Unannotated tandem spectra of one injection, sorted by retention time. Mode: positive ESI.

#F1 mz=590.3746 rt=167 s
(131.0655 344)
(197.0285 595)
(204.0774 481)
(211.0999 374)
(221.0430 412)
(221.1376 374)
(234.0710 244)
(245.1228 328)
(257.1336 702)
(279.1400 244)
(285.9127 427)
(295.0123 305)
(303.1114 282)
(333.1447 351)
(346.1682 290)
(353.9226 252)
(412.7542 366)
(415.2741 435)
(424.9835 389)
(426.7968 359)
(459.0385 328)
(459.2806 1000)
(460.2787 450)
(461.2986 389)
(516.5724 359)
(534.1364 351)
(558.0258 534)
(575.1924 481)

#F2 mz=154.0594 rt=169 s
(108.0398 207)
(111.0797 255)
(121.0417 235)
(122.8443 108)
(124.0126 131)
(127.0377 546)
(127.1267 44)
(128.0428 263)
(131.9752 175)
(136.0529 195)
(137.0971 195)
(151.0356 92)
(154.0597 1000)

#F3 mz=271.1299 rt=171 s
(84.9494 48)
(121.1000 54)
(133.0861 49)
(139.0510 54)
(154.0480 65)
(154.1319 50)
(158.1409 56)
(161.0617 71)
(163.0252 52)
(166.0903 63)
(180.0045 81)
(183.0823 67)
(189.0424 66)
(199.0764 53)
(207.0515 97)
(209.1147 53)
(210.1221 55)
(217.0859 46)
(227.1057 77)
(231.0094 48)
(233.0665 73)
(248.0115 63)
(249.1140 178)
(251.0850 75)
(255.1294 66)
(259.0882 67)
(264.1426 84)
(271.1303 1000)

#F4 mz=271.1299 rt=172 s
(89.0600 82)
(123.0823 120)
(125.0041 90)
(133.0908 133)
(135.0045 77)
(157.1426 94)
(166.0929 110)
(177.1118 103)
(183.0740 118)
(195.0525 118)
(197.0789 54)
(202.1030 135)
(213.0686 88)
(215.0551 97)
(218.0711 114)
(227.1095 124)
(233.0655 139)
(236.1132 86)
(249.1162 358)
(252.1093 66)
(255.2692 107)
(261.2526 71)
(263.1485 137)
(271.1302 1000)

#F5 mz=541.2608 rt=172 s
(150.9769 77)
(173.1631 100)
(181.0836 90)
(189.0909 89)
(198.8493 112)
(200.0397 77)
(209.7909 87)
(219.1034 79)
(219.1469 76)
(231.1938 69)
(247.9258 77)
(288.1424 70)
(307.1116 73)
(313.1081 69)
(321.9298 69)
(323.1453 67)
(327.0988 67)
(389.0587 70)
(435.0459 72)
(464.3524 74)
(498.4951 145)
(498.9951 93)
(501.1075 77)
(507.5052 93)
(508.0017 89)
(526.2888 140)
(526.3688 69)
(541.2598 1000)

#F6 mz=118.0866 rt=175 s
(89.0637 212)
(101.0249 156)
(113.9643 179)
(118.0877 1000)

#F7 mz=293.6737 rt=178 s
(82.0252 524)
(87.0435 475)
(89.0590 903)
(101.0628 485)
(102.0665 728)
(127.0751 631)
(133.0833 1000)
(134.0944 631)
(135.0946 524)
(139.0534 514)
(143.0812 514)
(144.0815 621)
(166.0884 767)
(173.0742 582)
(188.1052 582)
(189.0440 582)
(202.1341 485)
(206.0417 534)
(210.1322 844)
(232.1352 543)
(233.0668 641)
(235.0149 718)
(235.0453 553)
(237.1070 514)
(239.2022 748)
(271.1294 612)
(283.1867 534)
(286.1617 699)

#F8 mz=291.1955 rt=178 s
(89.0586 487)
(101.0611 478)
(131.9706 604)
(133.0882 522)
(146.0617 478)
(169.0134 613)
(173.0768 658)
(181.0515 1000)
(183.0739 613)
(189.0458 838)
(199.1466 549)
(213.0077 514)
(215.0580 549)
(221.1323 613)
(227.0984 496)
(232.1257 469)
(239.1592 469)
(243.1568 549)
(249.2202 414)
(251.0795 469)
(271.1240 685)
(274.1673 991)
(277.0947 856)
(277.1476 414)
(278.0054 496)
(285.1604 549)

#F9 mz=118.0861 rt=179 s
(116.0642 175)
(118.0872 1000)

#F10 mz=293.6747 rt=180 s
(89.0627 527)
(101.0549 372)
(106.0469 351)
(107.0812 399)
(120.0447 453)
(124.0790 1000)
(133.0844 892)
(155.1108 567)
(169.1194 270)
(173.0769 392)
(175.1096 419)
(177.1167 392)
(181.0542 567)
(208.8562 277)
(211.1117 257)
(221.1378 331)
(223.1198 230)
(235.0546 446)
(235.0820 291)
(235.9728 507)
(239.1409 432)
(248.0010 270)
(257.1785 439)
(272.1305 372)
(273.0363 236)
(275.2581 318)
(277.1312 263)
(285.1639 406)

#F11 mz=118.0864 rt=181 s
(116.0171 74)
(118.0853 1000)

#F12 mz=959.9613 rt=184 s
(173.0193 406)
(266.9349 465)
(275.1624 368)
(279.0539 290)
(299.3235 297)
(325.1030 303)
(365.1512 355)
(424.9675 329)
(438.1487 497)
(530.0466 310)
(543.0266 361)
(570.8911 329)
(578.8602 394)
(584.9502 297)
(717.2647 297)
(722.1390 316)
(744.0497 290)
(769.9552 381)
(797.9130 290)
(819.0122 290)
(824.9850 335)
(842.0818 316)
(855.9308 400)
(869.0546 297)
(903.1310 303)
(921.1660 432)
(958.0017 1000)
(959.9752 645)

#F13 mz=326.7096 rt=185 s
(89.0603 673)
(102.0672 170)
(111.0769 177)
(124.0776 120)
(133.0851 1000)
(134.0884 143)
(151.0962 155)
(155.0981 190)
(161.1019 95)
(166.0894 167)
(173.0741 98)
(177.1135 804)
(188.0985 170)
(193.1581 131)
(199.1235 436)
(204.2507 92)
(221.1373 237)
(221.1671 88)
(223.1484 149)
(232.1256 88)
(239.1492 97)
(243.1526 91)
(283.1733 99)
(285.0663 98)
(309.1874 141)
(318.1967 167)
(318.6942 269)
(325.1618 124)

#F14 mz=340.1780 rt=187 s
(87.0472 204)
(90.0626 101)
(91.0728 136)
(108.0501 111)
(121.0682 111)
(132.0550 113)
(133.0830 270)
(143.9956 144)
(145.0782 144)
(166.0888 146)
(167.0883 131)
(177.1143 106)
(178.1104 151)
(181.0460 103)
(224.0797 103)
(233.1291 149)
(235.0300 191)
(237.1099 174)
(246.0886 141)
(259.8566 101)
(266.0715 118)
(282.8889 123)
(307.1219 149)
(307.6830 131)
(319.1020 149)
(330.1935 388)
(330.6929 121)
(340.1753 1000)

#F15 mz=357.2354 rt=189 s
(89.0597 801)
(102.0678 172)
(124.0801 117)
(133.0861 781)
(144.0746 208)
(155.1046 123)
(156.1050 97)
(166.0886 194)
(175.1075 82)
(177.1114 491)
(177.1593 91)
(188.1071 93)
(199.1246 256)
(210.1152 250)
(221.1418 339)
(232.1340 89)
(243.1530 212)
(254.1360 97)
(276.1621 83)
(277.0945 85)
(318.1927 217)
(338.7813 82)
(340.2059 1000)
(340.7123 331)
(341.2085 118)
(351.2018 213)
(351.7048 109)
(355.2757 84)

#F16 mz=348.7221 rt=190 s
(89.0594 1000)
(102.0765 120)
(115.0724 104)
(124.0806 166)
(131.0654 113)
(133.0849 719)
(135.0876 120)
(142.0877 104)
(155.1004 126)
(164.1081 124)
(166.0953 120)
(177.1106 645)
(178.1114 107)
(179.0029 111)
(188.1111 131)
(199.1250 205)
(207.1301 116)
(221.1394 318)
(222.0163 116)
(222.1437 133)
(233.1624 122)
(240.9392 120)
(243.1528 318)
(266.1298 105)
(284.1540 109)
(296.1744 111)
(339.9311 115)
(340.7016 235)

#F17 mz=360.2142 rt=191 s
(89.0595 288)
(90.0607 292)
(122.0676 275)
(133.0851 691)
(144.0742 588)
(151.1014 288)
(166.0893 850)
(177.1091 266)
(188.1030 575)
(222.1455 292)
(232.1349 412)
(233.1351 369)
(243.1442 382)
(244.1478 318)
(265.1546 305)
(280.8862 296)
(283.1730 464)
(308.0038 271)
(319.1942 279)
(329.6994 322)
(337.1696 296)
(340.7342 283)
(341.2225 279)
(341.7183 279)
(351.1996 1000)
(351.6957 266)
(352.2031 326)
(358.1873 266)

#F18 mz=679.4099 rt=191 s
(87.0453 329)
(131.0677 335)
(133.0846 599)
(134.0936 395)
(175.0962 251)
(177.1121 1000)
(205.1123 270)
(239.0883 287)
(265.1610 371)
(296.7116 305)
(312.8405 317)
(320.8977 335)
(349.0032 359)
(351.1158 275)
(351.1456 263)
(353.2032 341)
(363.1441 353)
(371.2347 329)
(415.2496 258)
(426.0290 263)
(477.1093 281)
(477.2091 251)
(516.0844 353)
(550.2578 395)
(591.3661 329)
(597.9531 299)
(639.9355 293)
(679.4185 976)

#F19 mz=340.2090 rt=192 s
(82.9478 721)
(89.0599 907)
(102.0645 767)
(124.0789 953)
(133.0912 1000)
(143.0669 174)
(144.0028 674)
(152.8365 326)
(155.1008 581)
(175.0359 628)
(177.1250 442)
(180.1352 279)
(195.0941 674)
(197.0816 151)
(199.1297 733)
(205.0840 512)
(211.1723 523)
(221.1406 430)
(234.0741 407)
(239.1007 674)
(261.0341 116)
(279.1268 849)
(297.1743 640)
(306.3596 488)
(338.3060 721)

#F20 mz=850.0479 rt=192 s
(113.0599 171)
(202.0578 135)
(203.1018 146)
(236.9579 249)
(239.9314 144)
(245.9359 180)
(247.9382 177)
(279.0936 174)
(324.9344 163)
(353.0146 141)
(359.9995 160)
(371.9631 166)
(452.9643 141)
(462.9440 171)
(499.1469 138)
(523.9361 188)
(523.9679 160)
(544.9551 152)
(580.1425 160)
(655.9559 152)
(675.9667 332)
(675.9781 296)
(676.0254 135)
(760.5370 191)
(807.9993 1000)
(809.0002 456)
(810.0038 166)
(850.0366 575)

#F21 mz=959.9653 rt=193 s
(154.9870 274)
(352.2047 281)
(377.2689 386)
(383.2229 261)
(383.8692 399)
(457.1583 431)
(470.0973 288)
(474.9326 320)
(476.1464 274)
(495.1182 255)
(497.0043 268)
(497.1328 301)
(511.1924 255)
(513.1674 444)
(541.8646 353)
(597.2015 261)
(659.9742 333)
(713.9464 294)
(751.0719 261)
(772.2811 288)
(871.0600 255)
(878.9866 268)
(882.9811 346)
(888.8209 261)
(937.7898 353)
(957.9744 562)
(958.0184 719)
(959.9634 1000)

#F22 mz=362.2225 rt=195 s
(80.0568 508)
(80.9468 444)
(89.0586 823)
(89.0844 742)
(101.0583 468)
(102.0706 557)
(119.0449 379)
(124.0812 500)
(133.0860 1000)
(151.0967 355)
(161.0616 395)
(173.1292 476)
(175.1359 355)
(177.1123 234)
(187.0002 371)
(190.8473 516)
(199.1242 718)
(206.1017 387)
(221.1408 323)
(231.1667 387)
(243.1508 653)
(247.1346 452)
(296.1918 524)
(314.8906 500)
(326.2151 202)
(347.1753 258)
(360.2449 492)

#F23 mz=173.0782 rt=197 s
(128.1045 321)
(132.0026 254)
(139.1143 285)
(150.0112 694)
(154.0086 275)
(157.0305 306)
(157.0504 337)
(173.0780 1000)

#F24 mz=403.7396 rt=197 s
(89.0629 1000)
(133.0883 661)
(134.0927 382)
(144.0756 365)
(155.1008 280)
(165.0977 365)
(175.1331 280)
(177.1162 516)
(188.0999 570)
(197.0397 339)
(199.1255 296)
(232.1277 382)
(233.0654 339)
(243.1568 376)
(254.1422 446)
(266.1676 328)
(274.1376 312)
(276.1490 398)
(284.1743 339)
(309.1983 323)
(339.1840 280)
(384.2376 365)
(393.0052 285)
(393.2480 409)
(395.2179 376)
(395.7488 344)
(397.2649 360)
(399.7928 280)

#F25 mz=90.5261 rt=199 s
(79.0285 431)
(88.0236 1000)
(90.5273 664)

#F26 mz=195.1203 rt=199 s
(89.0599 1000)
(107.0955 477)
(109.0650 461)
(129.0479 336)
(133.0874 492)
(135.1154 578)
(143.0336 336)
(153.9789 391)
(161.0817 328)
(172.0088 344)
(172.9774 414)
(173.9933 430)
(175.0148 461)
(177.0192 203)
(178.0495 406)
(178.0840 305)
(179.0888 719)

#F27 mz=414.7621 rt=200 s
(89.0628 536)
(90.8662 625)
(102.0645 482)
(111.0713 679)
(131.0677 571)
(133.0879 946)
(135.1016 491)
(152.0855 696)
(153.1390 491)
(155.0984 625)
(166.0878 464)
(167.0473 464)
(177.1147 875)
(188.1026 536)
(195.1192 589)
(221.1348 1000)
(223.1376 652)
(232.1257 527)
(233.0804 473)
(263.0808 482)
(265.1614 607)
(325.2141 500)
(377.2265 509)
(389.0039 527)
(394.2162 544)
(406.2522 857)
(406.7549 536)
(407.7618 464)

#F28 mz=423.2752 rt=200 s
(89.0619 367)
(124.0790 521)
(133.0871 1000)
(169.0367 320)
(173.1513 391)
(186.1232 456)
(188.1057 331)
(199.1270 385)
(203.0764 426)
(203.1784 331)
(212.0862 456)
(220.1279 385)
(221.1330 775)
(230.1613 379)
(249.1543 337)
(274.1740 325)
(295.1902 432)
(329.1370 343)
(331.7061 331)
(379.2097 355)
(384.7421 355)
(406.2440 692)
(406.7424 325)
(415.2641 325)
(417.2251 473)
(417.2557 657)
(418.2409 355)
(421.2139 361)

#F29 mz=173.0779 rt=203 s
(84.9586 466)
(93.0719 209)
(112.0792 194)
(127.1289 103)
(130.0593 186)
(130.0820 229)
(131.9935 221)
(150.0161 130)
(155.1059 182)
(162.0672 146)
(173.0789 1000)

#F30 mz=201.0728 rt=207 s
(94.0621 304)
(121.0989 230)
(123.8289 188)
(144.1055 298)
(153.1439 283)
(155.0712 188)
(156.1648 73)
(158.9619 257)
(159.9635 99)
(161.0994 393)
(165.1004 167)
(180.0205 246)
(183.1438 340)
(201.0745 1000)

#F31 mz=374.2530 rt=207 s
(97.0645 97)
(99.0447 169)
(107.0812 150)
(135.1201 120)
(137.0565 104)
(149.1313 99)
(153.1269 136)
(163.0761 150)
(167.1039 99)
(171.1393 120)
(195.1332 136)
(217.1358 155)
(223.0694 134)
(237.2174 120)
(239.0825 159)
(246.0639 132)
(259.0820 113)
(275.1658 171)
(284.6875 115)
(292.0701 99)
(297.1677 122)
(304.9002 99)
(309.0413 150)
(315.0847 143)
(344.9308 104)
(351.0344 102)
(360.1847 99)
(374.2531 1000)

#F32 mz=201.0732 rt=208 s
(103.0510 505)
(113.0431 178)
(125.9639 465)
(132.9659 544)
(143.9983 653)
(158.9570 416)
(159.9686 337)
(161.1147 515)
(162.0167 713)
(167.1013 366)
(169.9425 436)
(181.9809 396)
(183.1090 515)
(183.1628 980)
(184.1366 564)
(192.0217 129)
(201.0721 1000)

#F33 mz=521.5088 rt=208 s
(87.0547 362)
(177.0907 413)
(191.0780 362)
(197.0986 536)
(211.1695 435)
(227.0956 377)
(239.0918 449)
(246.8754 312)
(249.1638 283)
(271.1150 449)
(283.1099 493)
(303.1360 333)
(305.0425 398)
(331.0694 304)
(337.1154 326)
(338.8477 348)
(355.8892 319)
(389.2472 370)
(407.2805 370)
(421.0876 420)
(450.2273 333)
(459.7720 348)
(469.2747 312)
(475.1148 355)
(491.2688 370)
(498.4902 420)
(498.5834 442)
(498.9874 1000)

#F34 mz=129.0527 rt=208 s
(84.9147 679)
(98.0127 822)
(102.0867 196)
(111.1007 929)
(129.0548 1000)

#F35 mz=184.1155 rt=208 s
(83.8992 196)
(84.9623 211)
(95.0054 205)
(97.9674 292)
(98.9754 181)
(101.1128 175)
(109.1024 196)
(141.9532 328)
(141.9729 133)
(143.1017 226)
(143.9992 259)
(144.9994 193)
(146.1074 199)
(147.9803 169)
(149.0972 154)
(156.1372 458)
(156.1723 229)
(157.1401 163)
(159.9711 346)
(161.0972 452)
(162.0091 190)
(162.1030 142)
(163.1127 196)
(166.1211 135)
(170.0513 220)
(179.1053 304)
(181.1264 133)
(184.1156 1000)

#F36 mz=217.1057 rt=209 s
(129.0525 198)
(139.0675 174)
(176.8368 36)
(217.1045 1000)

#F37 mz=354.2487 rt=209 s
(103.0761 1000)
(129.1112 285)
(137.1006 285)
(143.0670 263)
(147.1038 296)
(169.0574 204)
(173.1109 328)
(176.9743 188)
(211.0944 220)
(217.1387 280)
(219.0939 253)
(275.1525 204)
(279.1735 274)
(281.0832 70)
(287.0805 215)
(293.1377 339)
(293.2194 242)
(294.0880 151)
(294.9068 253)
(307.1187 65)
(332.0285 161)
(335.2346 323)
(337.2238 226)
(338.2258 81)
(340.1918 204)
(352.2167 280)
(354.2460 656)

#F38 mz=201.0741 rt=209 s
(97.9910 243)
(99.9488 161)
(122.1051 119)
(128.9531 349)
(143.9982 349)
(157.1376 261)
(159.9670 271)
(165.0902 188)
(177.9780 243)
(180.0197 252)
(183.1466 229)
(186.0147 216)
(187.1116 326)
(194.9693 193)
(201.0748 1000)

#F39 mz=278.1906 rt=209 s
(90.9743 527)
(91.0558 625)
(105.0686 438)
(116.0727 518)
(126.0598 500)
(140.9987 366)
(148.9541 393)
(149.0261 1000)
(151.1089 482)
(156.1524 562)
(160.9885 286)
(169.0858 375)
(177.1304 312)
(189.1839 411)
(194.8611 223)
(212.0746 152)
(218.1064 393)
(220.9368 357)
(223.0961 420)
(233.1293 420)
(243.1600 188)
(251.0878 491)
(254.9613 366)

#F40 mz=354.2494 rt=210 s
(103.0755 435)
(111.0461 235)
(129.0916 337)
(133.0831 225)
(143.0859 188)
(147.1014 196)
(155.1058 214)
(173.1175 254)
(173.1500 235)
(175.1332 254)
(203.1160 196)
(213.2514 225)
(243.0235 170)
(252.9875 239)
(262.1658 188)
(279.2032 177)
(283.1599 207)
(295.2584 188)
(300.2044 177)
(309.1214 170)
(318.1015 246)
(326.2114 192)
(335.1580 185)
(335.2344 185)
(339.1731 207)
(352.2208 199)
(352.2643 199)
(354.2473 1000)

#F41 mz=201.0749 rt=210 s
(100.0362 255)
(141.9610 555)
(144.0005 343)
(159.9836 299)
(176.9689 358)
(177.9726 343)
(181.8708 540)
(182.0720 489)
(183.1492 460)
(187.0300 431)
(201.0739 1000)

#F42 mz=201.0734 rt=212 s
(82.0288 251)
(84.9604 214)
(115.9870 296)
(134.0154 259)
(135.9439 136)
(144.0004 251)
(176.9716 185)
(180.0231 226)
(184.1189 239)
(201.0724 1000)

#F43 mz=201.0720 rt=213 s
(136.0736 308)
(137.9654 297)
(139.1142 250)
(141.0933 390)
(156.1423 285)
(158.9643 250)
(167.1448 273)
(183.1464 192)
(185.1561 273)
(201.0756 1000)

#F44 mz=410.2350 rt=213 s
(101.0788 459)
(105.0685 484)
(107.0482 426)
(127.0795 524)
(131.0905 590)
(155.0665 271)
(165.1309 361)
(173.0035 262)
(173.8202 500)
(203.1782 369)
(205.1978 353)
(208.1384 336)
(217.1033 1000)
(237.1007 361)
(277.1872 385)
(278.1180 426)
(292.0562 558)
(331.2101 377)
(351.2202 344)
(355.3264 418)
(357.1799 303)
(365.3029 320)
(369.3681 606)
(371.2349 598)
(390.1611 508)
(393.2095 574)
(394.2040 287)
(410.2407 508)

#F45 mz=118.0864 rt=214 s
(94.9568 139)
(118.0865 1000)

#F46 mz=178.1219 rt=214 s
(119.0528 640)
(131.1087 480)
(149.1068 448)
(158.9618 448)
(178.1198 1000)

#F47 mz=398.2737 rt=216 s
(85.0649 72)
(87.0417 75)
(101.0588 89)
(103.0751 241)
(129.0682 72)
(129.0924 187)
(131.0928 81)
(133.0782 85)
(147.1020 263)
(173.1206 199)
(177.1176 85)
(179.1307 68)
(191.1301 219)
(193.0835 75)
(217.1478 97)
(221.1347 68)
(239.1284 80)
(249.0820 77)
(304.1472 67)
(305.2067 85)
(315.3033 70)
(337.0956 75)
(338.2219 90)
(364.2173 67)
(370.9899 90)
(380.9845 76)
(381.2514 258)
(398.2740 1000)

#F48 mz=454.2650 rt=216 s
(101.0568 205)
(129.0502 202)
(131.1179 134)
(133.0851 136)
(134.0891 142)
(139.1096 175)
(155.0706 356)
(156.0803 175)
(173.0829 421)
(181.1290 131)
(203.1103 134)
(239.0946 140)
(252.0272 196)
(257.0763 140)
(261.1379 163)
(298.9314 134)
(305.1537 145)
(349.1929 154)
(360.0976 142)
(375.0673 145)
(406.2457 166)
(420.2392 175)
(435.2034 134)
(437.2466 362)
(437.3043 151)
(451.2144 131)
(452.2030 160)
(454.2619 1000)

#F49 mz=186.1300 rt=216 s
(79.0302 232)
(127.0907 526)
(128.9508 250)
(130.0706 263)
(143.9981 145)
(145.0996 268)
(151.1162 162)
(151.9579 224)
(156.9382 211)
(158.1534 307)
(162.0073 232)
(163.1142 1000)
(163.8053 105)
(164.1119 237)
(168.1023 149)
(181.1237 241)
(186.1285 184)

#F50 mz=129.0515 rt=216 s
(79.0196 636)
(83.0873 242)
(102.0946 758)
(129.0502 1000)

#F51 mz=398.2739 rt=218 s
(89.0593 530)
(147.1079 453)
(173.1186 231)
(175.1306 223)
(178.9951 182)
(197.1347 194)
(217.1386 125)
(233.0716 158)
(235.1551 259)
(247.9570 73)
(262.9099 170)
(264.0069 251)
(292.0631 174)
(293.1070 255)
(297.0030 142)
(337.9222 202)
(338.1598 231)
(346.0500 231)
(356.2340 259)
(365.1891 186)
(374.9365 134)
(379.2289 186)
(381.2533 275)
(383.2578 206)
(387.1241 170)
(396.2039 219)
(398.2760 1000)

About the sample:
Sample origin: Homo sapiens
Instrument: maXis
Sample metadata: material: skin swab, Armpit; time: week 4; clinical group: healthy; treatment: common beauty products applied; method: C18 positive ESI, maXis Q-TOF
Data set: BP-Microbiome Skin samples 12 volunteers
